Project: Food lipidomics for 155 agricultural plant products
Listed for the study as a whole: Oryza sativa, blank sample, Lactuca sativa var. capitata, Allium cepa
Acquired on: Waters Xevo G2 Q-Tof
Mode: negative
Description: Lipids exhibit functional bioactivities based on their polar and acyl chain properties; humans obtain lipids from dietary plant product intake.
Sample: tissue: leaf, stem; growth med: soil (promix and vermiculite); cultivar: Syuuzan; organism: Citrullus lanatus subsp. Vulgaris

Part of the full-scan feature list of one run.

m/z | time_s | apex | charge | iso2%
162.8922 | 589 | 2.4e2 | - | -
695.4698 | 589 | 5.0e2 | - | -
257.8226 | 589 | 3.0e2 | - | -
144.8811 | 590 | 4.2e2 | - | -
243.9005 | 590 | 3.2e2 | - | -
101.9343 | 590 | 2.3e2 | - | -
756.4503 | 590 | 2.0e2 | - | -
324.7138 | 590 | 1.9e2 | - | -
322.7136 | 590 | 3.9e2 | - | -
734.4582 | 590 | 2.9e2 | - | -
952.5158 | 590 | 2.1e2 | - | -
195.8122 | 591 | 6.0e2 | - | -
672.4655 | 591 | 2.9e2 | - | -
123.0569 | 591 | 2.7e2 | - | -
219.8452 | 591 | 4.2e2 | - | -
951.5227 | 591 | 2.0e2 | - | -
144.9233 | 591 | 2.4e2 | - | -
197.8088 | 592 | 7.1e2 | - | -
693.4598 | 592 | 4.9e2 | - | -
1003.8437 | 592 | 4.3e2 | - | -
255.8230 | 592 | 4.1e2 | - | -
106.0410 | 592 | 3.3e2 | - | -
320.7196 | 592 | 2.1e2 | - | -
182.8396 | 593 | 3.0e2 | - | -
146.0288 | 593 | 2.0e2 | - | -
939.5431 | 593 | 7.3e2 | - | -
695.4642 | 593 | 4.2e2 | 1 | -
670.4611 | 593 | 3.5e2 | - | -
733.4561 | 593 | 3.1e2 | - | -
146.9651 | 593 | 4.0e2 | - | -
734.4754 | 593 | 1.9e2 | - | -
672.4839 | 593 | 3.7e2 | - | -
952.5226 | 593 | 2.5e2 | 1 | -
691.4444 | 594 | 4.2e2 | - | -
142.8828 | 594 | 3.4e2 | - | -
300.2020 | 594 | 1.9e2 | - | -
754.4322 | 594 | 3.2e2 | - | -
134.0360 | 594 | 2.8e2 | - | -
134.8933 | 594 | 2.1e2 | - | -
199.8058 | 595 | 4.0e2 | - | -
127.0538 | 595 | 2.2e2 | - | -
144.8791 | 595 | 3.6e2 | - | -
221.8405 | 595 | 2.4e2 | - | -
693.4540 | 595 | 5.4e2 | - | -
485.2883 | 595 | 2.2e2 | - | -
121.0436 | 595 | 2.6e2 | - | -
324.7175 | 595 | 2.4e2 | - | -
953.5206 | 596 | 2.4e2 | - | -
673.4668 | 596 | 2.8e2 | - | -
221.8456 | 596 | 2.8e2 | - | -
694.4621 | 597 | 2.6e2 | - | -
756.4236 | 597 | 4.9e2 | - | -
243.8964 | 597 | 2.4e2 | - | -
778.4195 | 597 | 2.4e2 | - | -
146.9684 | 597 | 3.0e2 | - | -
121.0423 | 597 | 2.5e2 | - | -
137.0091 | 597 | 3.1e2 | - | -
951.5148 | 597 | 2.4e2 | - | -
255.8279 | 597 | 2.2e2 | - | -
318.7174 | 597 | 2.1e2 | - | -
754.4163 | 598 | 6.9e2 | - | -
691.4301 | 598 | 3.7e2 | - | -
106.0416 | 598 | 2.6e2 | - | -
485.2766 | 598 | 2.2e2 | - | -
732.4367 | 598 | 2.5e2 | - | -
142.8853 | 598 | 3.6e2 | - | -
257.8250 | 599 | 2.2e2 | - | -
146.9660 | 599 | 4.1e2 | - | -
144.8832 | 599 | 3.7e2 | - | -
732.4514 | 599 | 2.2e2 | - | -
693.4507 | 600 | 6.5e2 | - | -
697.4751 | 600 | 2.1e2 | - | -
245.8941 | 600 | 1.9e2 | - | -
288.7579 | 600 | 4.6e2 | - | -
124.0557 | 600 | 2.7e2 | - | -
299.1981 | 601 | 6.0e2 | - | -
672.4637 | 601 | 4.4e2 | - | -
199.8067 | 601 | 2.3e2 | - | -
195.8110 | 601 | 5.8e2 | - | -
219.8473 | 601 | 4.4e2 | - | -
320.7154 | 601 | 3.4e2 | - | -
694.4404 | 601 | 2.6e2 | - | -
136.0542 | 602 | 2.2e2 | - | -
130.0427 | 602 | 2.0e2 | - | -
124.0527 | 602 | 2.7e2 | - | -
159.9793 | 602 | 2.3e2 | - | -
121.0436 | 603 | 2.3e2 | - | -
695.4726 | 603 | 5.1e2 | - | -
951.5271 | 603 | 3.1e2 | - | -
106.0402 | 603 | 2.3e2 | - | -
134.0386 | 603 | 2.0e2 | - | -
670.4549 | 603 | 5.2e2 | - | -
952.5138 | 603 | 2.6e2 | - | -
197.8101 | 604 | 6.8e2 | - | -
691.4357 | 604 | 3.3e2 | - | -
136.0548 | 604 | 3.2e2 | - | -
670.4395 | 605 | 3.6e2 | - | -
148.0524 | 605 | 3.3e2 | - | -
754.4372 | 605 | 2.4e2 | - | -
219.8406 | 606 | 2.5e2 | - | -
162.8946 | 606 | 2.2e2 | - | -
119.9472 | 606 | 2.4e2 | - | -
672.4642 | 606 | 3.4e2 | - | -
671.4724 | 607 | 5.8e2 | - | -
255.8283 | 607 | 2.1e2 | - | -
134.8926 | 607 | 2.1e2 | - | -
953.5135 | 607 | 2.6e2 | - | -
124.0530 | 607 | 2.4e2 | - | -
201.9616 | 607 | 2.0e2 | - | -
219.8429 | 607 | 3.9e2 | - | -
697.4814 | 608 | 4.2e2 | - | -
146.9675 | 608 | 4.0e2 | - | -
133.0431 | 608 | 3.5e2 | - | -
199.8018 | 608 | 2.7e2 | - | -
939.5303 | 608 | 2.6e2 | - | -
221.8436 | 608 | 4.0e2 | - | -
695.4624 | 609 | 5.1e2 | - | -
691.4329 | 609 | 3.8e2 | - | -
756.4436 | 609 | 3.4e2 | - | -
146.9642 | 609 | 4.2e2 | - | -
938.5268 | 609 | 2.8e2 | - | -
187.9433 | 609 | 2.3e2 | - | -
937.5397 | 610 | 4.0e2 | - | -
110.0399 | 610 | 2.6e2 | - | -
299.2058 | 610 | 7.6e2 | - | -
696.4720 | 610 | 2.5e2 | - | -
320.7169 | 610 | 5.7e2 | - | -
672.4711 | 610 | 3.1e2 | - | -
101.9329 | 610 | 2.0e2 | - | -
106.0408 | 611 | 2.8e2 | - | -
951.4991 | 611 | 2.6e2 | - | -
257.8214 | 611 | 2.0e2 | - | -
695.4731 | 611 | 4.4e2 | - | -
219.8466 | 611 | 3.4e2 | - | -
670.4489 | 611 | 6.5e2 | - | -
221.8407 | 612 | 2.4e2 | - | -
139.0039 | 612 | 2.0e2 | - | -
197.8072 | 612 | 6.8e2 | - | -
939.5532 | 612 | 4.9e2 | - | -
142.8868 | 612 | 3.7e2 | - | -
691.4299 | 612 | 3.4e2 | - | -
755.4133 | 612 | 2.0e2 | - | -
322.7213 | 612 | 4.0e2 | - | -
324.7151 | 612 | 2.0e2 | - | -
142.8829 | 613 | 3.4e2 | - | -
492.1085 | 613 | 2.1e2 | - | -
219.8386 | 613 | 5.0e2 | - | -
937.5263 | 613 | 4.0e2 | - | -
694.4540 | 613 | 2.9e2 | - | -
756.4290 | 613 | 2.2e2 | - | -
243.9026 | 613 | 2.2e2 | - | -
177.8598 | 613 | 1.9e2 | - | -
695.4626 | 613 | 4.0e2 | - | -
134.0349 | 613 | 3.6e2 | - | -
693.4422 | 614 | 4.9e2 | - | -
320.7163 | 614 | 3.8e2 | - | -
159.9779 | 614 | 3.5e2 | - | -
754.4394 | 614 | 3.4e2 | - | -
672.4599 | 614 | 2.6e2 | - | -
146.9669 | 615 | 4.7e2 | - | -
187.9422 | 615 | 2.2e2 | - | -
1030.8676 | 616 | 4.2e2 | - | -
195.8153 | 616 | 3.5e2 | - | -
110.0353 | 616 | 2.5e2 | - | -
937.5402 | 616 | 3.5e2 | - | -
691.4362 | 617 | 5.4e2 | - | -
672.4759 | 617 | 2.5e2 | - | -
136.0532 | 617 | 2.5e2 | - | -
1031.8677 | 617 | 1.9e2 | - | -
142.8851 | 617 | 3.4e2 | - | -
952.5143 | 617 | 2.4e2 | - | -
734.4632 | 617 | 2.2e2 | - | -
732.4451 | 617 | 2.9e2 | - | -
134.0377 | 617 | 2.2e2 | - | -
144.8823 | 617 | 3.3e2 | - | -
221.8421 | 617 | 2.5e2 | - | -
136.0486 | 618 | 2.3e2 | - | -
157.9303 | 618 | 2.0e2 | - | -
180.8378 | 618 | 7.0e2 | - | -
320.7185 | 618 | 2.8e2 | - | -
694.4564 | 618 | 2.6e2 | - | -
299.2032 | 618 | 7.0e2 | - | -
754.4411 | 618 | 3.2e2 | - | -
179.8589 | 618 | 2.2e2 | - | -
671.4584 | 619 | 6.2e2 | - | -
243.9554 | 619 | 2.1e2 | - | -
130.0406 | 619 | 1.9e2 | - | -
101.9328 | 619 | 2.4e2 | - | -
697.4841 | 619 | 2.3e2 | - | -
670.4395 | 619 | 5.0e2 | - | -
121.0444 | 619 | 2.8e2 | - | -
1031.8764 | 620 | 2.2e2 | - | -
219.8443 | 620 | 4.1e2 | - | -
299.1992 | 620 | 5.1e2 | - | -
322.7152 | 620 | 2.6e2 | - | -
953.4897 | 620 | 2.2e2 | - | -
221.8428 | 620 | 2.2e2 | - | -
672.4708 | 620 | 2.8e2 | - | -
199.8041 | 621 | 4.8e2 | - | -
732.4316 | 621 | 2.7e2 | - | -
